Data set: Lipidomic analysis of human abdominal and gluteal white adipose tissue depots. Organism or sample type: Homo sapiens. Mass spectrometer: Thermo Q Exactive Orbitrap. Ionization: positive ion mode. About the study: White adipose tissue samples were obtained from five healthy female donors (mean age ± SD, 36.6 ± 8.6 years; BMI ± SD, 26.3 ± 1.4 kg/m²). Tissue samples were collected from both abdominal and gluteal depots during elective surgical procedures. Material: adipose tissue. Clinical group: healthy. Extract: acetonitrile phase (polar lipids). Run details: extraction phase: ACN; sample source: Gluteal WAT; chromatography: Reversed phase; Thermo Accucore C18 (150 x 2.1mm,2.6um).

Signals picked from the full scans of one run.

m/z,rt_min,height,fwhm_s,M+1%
368.265,0.32,2.0e4,29,-
590.427,0.36,2.0e4,13,-
292.864,0.36,1.9e4,19,-
670.563,0.40,2.4e4,21,-
336.852,0.40,1.7e4,32,-
571.847,0.49,2.3e4,16,-
602.932,0.49,2.1e4,16,-
328.082,0.49,1.9e4,24,-
557.446,0.54,2.4e4,29,-
372.167,0.54,1.8e4,19,-
492.867,0.58,2.6e4,27,-
296.244,0.58,2.3e4,19,-
518.433,0.58,2.0e4,21,-
448.340,0.63,2.9e4,21,-
299.351,0.63,2.1e4,24,-
319.225,0.67,2.3e4,29,-
618.350,0.67,2.2e4,24,-
527.370,0.76,4.0e5,13,-
362.927,0.80,6.0e5,10,-
420.885,0.80,5.2e5,10,-
362.242,0.80,4.9e5,10,-
498.902,0.80,4.0e5,13,-
474.345,0.80,3.8e5,10,-
348.227,0.80,3.7e5,8,-
294.939,0.80,3.4e5,10,-
488.873,0.80,3.4e5,13,-
352.898,0.80,3.3e5,10,-
286.202,0.80,3.2e5,10,-
258.207,0.80,2.7e5,16,-
530.371,0.80,2.7e5,13,-
389.253,0.80,2.1e5,10,-
611.391,0.80,2.0e5,18,-
453.345,0.84,5.1e5,16,-
252.173,0.84,2.7e5,10,-
558.403,0.84,1.8e5,21,-
469.315,0.84,1.4e5,13,-
260.186,0.89,5.0e5,10,-
314.233,0.89,3.6e5,13,-
310.223,0.89,3.2e5,16,-
315.179,0.89,3.1e5,18,-
354.275,0.89,2.8e5,8,-
358.259,0.89,2.1e5,21,-
711.406,0.89,2.0e5,13,-
838.543,0.93,6.1e5,21,48
299.111,0.93,4.6e5,16,-
312.252,0.93,4.5e5,8,-
996.601,0.97,6.2e5,29,67
768.538,0.97,3.7e5,26,-
269.223,0.97,2.6e5,11,-
280.186,0.97,2.5e5,11,-
724.511,0.97,2.0e5,11,-
256.851,1.02,5.4e5,29,-
513.810,1.02,3.6e5,24,-
456.794,1.02,2.9e5,32,-
369.189,1.02,2.1e5,11,-
418.245,1.02,1.7e5,11,-
311.185,1.02,1.3e5,11,-
255.196,1.06,5.8e5,16,-
395.291,1.06,5.1e5,21,-
300.253,1.06,4.1e5,16,-
520.818,1.06,3.4e5,29,-
293.211,1.06,1.8e5,43,-
461.328,1.11,5.0e5,18,-
461.830,1.11,4.9e5,13,-
816.569,1.11,4.9e5,16,49
417.301,1.15,4.6e5,13,-
283.191,1.15,3.4e5,32,-
332.872,1.15,2.9e5,24,-
420.779,1.15,2.6e5,29,-
277.216,1.15,2.1e5,48,-
284.870,1.15,1.6e5,147,-
362.288,1.20,5.5e5,13,-
375.767,1.20,5.4e5,26,-
385.776,1.20,4.6e5,29,51
251.201,1.20,3.4e5,35,-
406.786,1.20,2.9e5,26,-
278.894,1.20,2.8e5,267,-
330.265,1.20,2.5e5,35,-
279.195,1.20,2.5e5,21,-
281.211,1.20,1.8e5,29,-
265.180,1.20,1.7e5,24,-
314.269,1.24,6.2e5,21,-
334.142,1.24,3.9e5,10,-
343.296,1.28,5.6e5,13,-
358.312,1.28,3.9e5,8,-
324.275,1.28,3.5e5,8,-
315.269,1.28,3.2e5,10,-
334.276,1.28,2.7e5,24,-
295.196,1.28,2.6e5,32,-
321.243,1.28,2.5e5,21,-
253.217,1.28,2.3e5,40,-
302.270,1.28,1.9e5,11,-
312.253,1.28,1.8e5,11,-
370.296,1.28,1.6e5,24,-
341.269,1.33,1.9e5,11,-
343.132,1.33,1.5e5,13,-
521.319,1.33,1.4e5,13,-
443.293,1.33,1.3e5,32,-
384.312,1.33,1.2e5,16,-
527.366,1.33,1.0e5,11,-
356.280,1.33,1.0e5,32,-
253.180,1.37,4.6e5,13,-
325.201,1.37,4.4e5,11,-
283.227,1.37,3.6e5,19,-
372.137,1.37,2.9e5,8,-
328.285,1.37,2.8e5,24,-
385.317,1.37,2.3e5,11,-
330.301,1.37,2.0e5,13,-
305.210,1.37,1.8e5,13,-
447.789,1.37,1.1e5,13,-
323.221,1.37,8.7e4,21,-
280.891,1.37,5.9e4,112,-
376.307,1.41,3.9e5,16,22
260.223,1.41,3.8e5,13,-
332.280,1.41,2.7e5,13,-
382.317,1.41,2.5e5,8,-
360.311,1.41,2.4e5,13,-
270.244,1.41,2.0e5,30,-
337.236,1.41,1.8e5,16,-
307.227,1.41,1.1e5,13,-
289.217,1.41,9.9e4,35,-
352.285,1.41,8.6e4,16,-
404.338,1.41,7.4e4,16,-
333.206,1.41,6.8e4,54,-
258.243,1.41,6.7e4,16,-
564.360,1.41,4.9e4,14,-
446.349,1.41,4.6e4,43,-
458.349,1.41,4.4e4,24,-
309.206,1.46,3.8e5,11,-
358.296,1.46,1.3e5,29,-
453.326,1.46,1.1e5,11,-
287.201,1.46,9.9e4,19,-
447.278,1.46,5.0e4,14,-
483.342,1.50,1.4e5,86,-
274.238,1.50,1.1e5,14,-
309.242,1.50,1.1e5,38,-
326.306,1.50,9.4e4,11,-
500.309,1.50,5.0e4,38,-
343.155,1.55,5.3e5,11,-
304.286,1.55,2.1e5,8,-
339.217,1.55,1.1e5,21,-
351.253,1.55,8.0e4,14,-
356.289,1.55,6.1e4,11,-
384.275,1.55,5.9e4,14,-
437.375,1.59,4.4e5,11,-
304.249,1.59,2.8e5,11,-
460.363,1.59,9.9e4,19,-
286.274,1.59,7.4e4,32,-
282.905,1.59,5.5e4,80,-
265.217,1.64,2.7e5,14,-
342.301,1.64,2.7e5,35,-
293.175,1.64,2.4e5,8,-
350.893,1.64,1.5e5,107,-
294.243,1.64,1.4e5,19,-
319.225,1.64,1.3e5,35,-
390.339,1.64,1.2e5,13,-
418.881,1.64,1.0e5,120,-
457.295,1.64,9.4e4,24,-
586.542,1.64,4.6e4,19,-
432.333,1.64,4.6e4,64,-
317.886,1.64,4.6e4,13,-
416.338,1.64,4.3e4,40,-
345.317,1.68,5.5e5,11,-
390.321,1.68,1.7e5,16,-
477.097,1.68,1.1e5,19,-
499.079,1.68,7.9e4,14,-
476.308,1.68,6.8e4,120,-
315.254,1.68,5.9e4,120,-
493.123,1.68,5.1e4,11,-
284.909,1.68,4.9e4,40,-
287.242,1.68,4.4e4,16,-
269.248,1.73,2.7e5,14,-
302.271,1.73,2.4e5,14,-
298.275,1.73,1.7e5,14,-
314.306,1.73,1.4e5,16,-
356.316,1.73,1.2e5,40,-
417.803,1.73,7.5e4,115,-
333.241,1.73,6.9e4,38,-
326.233,1.73,6.8e4,51,-
291.232,1.73,6.8e4,67,-
358.152,1.73,6.7e4,11,-
656.584,1.73,5.8e4,120,-
368.316,1.73,5.7e4,24,-
412.343,1.73,5.2e4,19,-
431.859,1.73,4.9e4,99,-
358.332,1.77,2.3e5,11,-
272.296,1.77,1.6e5,16,-
311.258,1.77,1.6e5,51,-
267.918,1.77,7.4e4,110,-
352.322,1.77,5.8e4,19,-
345.240,1.77,5.0e4,30,-
613.348,1.82,5.3e5,8,-
362.327,1.82,3.3e5,16,-
280.264,1.82,2.0e5,19,-
344.316,1.82,1.5e5,35,-
324.254,1.82,1.5e5,14,-
616.464,1.82,9.4e4,11,-
542.326,1.82,9.1e4,11,-
263.237,1.82,5.9e4,123,-
512.417,1.86,4.7e5,14,29
